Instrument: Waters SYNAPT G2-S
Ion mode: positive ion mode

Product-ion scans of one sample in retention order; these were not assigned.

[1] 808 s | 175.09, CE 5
Medium (10–50 %)	155.85 148.08 134.07 133.07 123.06 122.06 59.15
Tall (> 50 %)	175.09

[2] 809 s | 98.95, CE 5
Medium (10–50 %)	58.77
Tall (> 50 %)	99.05 81.03 80.39 50.38

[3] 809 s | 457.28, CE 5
Medium (10–50 %)	457.35 457.29 457.07 443.41 395.29 355.23 308.03 290.91 70.65
Tall (> 50 %)	457.28

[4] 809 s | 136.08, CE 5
Medium (10–50 %)	136.02 123.08 121.08 83.05
Tall (> 50 %)	136.08 123.04

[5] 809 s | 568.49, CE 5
Medium (10–50 %)	568.54 568.28 449.55 369.30
Tall (> 50 %)	568.51 568.48 530.97 495.39

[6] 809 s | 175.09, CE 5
Medium (10–50 %)	175.10 162.09 155.02 152.48 137.09 117.05 80.04 66.55 59.14
Tall (> 50 %)	175.09

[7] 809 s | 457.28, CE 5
Medium (10–50 %)	457.29 457.14 441.32 397.27 379.18 141.88
Tall (> 50 %)	457.28 457.27 405.27

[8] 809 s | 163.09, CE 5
Medium (10–50 %)	84.07
Tall (> 50 %)	163.09 158.52 155.36 150.10 130.03 69.51 62.74 60.24 52.31

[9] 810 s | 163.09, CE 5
Medium (10–50 %)	122.06 121.07 77.53 71.68
Tall (> 50 %)	148.01 146.07 136.08 87.93 73.77 57.64

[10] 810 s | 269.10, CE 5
Short (≤ 10 %)	251.20 242.06 239.05 214.03 175.08 153.81 79.49
Medium (10–50 %)	241.06 213.03
Tall (> 50 %)	269.10

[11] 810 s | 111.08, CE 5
Tall (> 50 %)	111.08 111.05 88.79 64.77 58.71

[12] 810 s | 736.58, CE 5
Medium (10–50 %)	736.65 410.76 286.95 269.98 207.03 87.18 63.64
Tall (> 50 %)	736.58 736.56 372.31
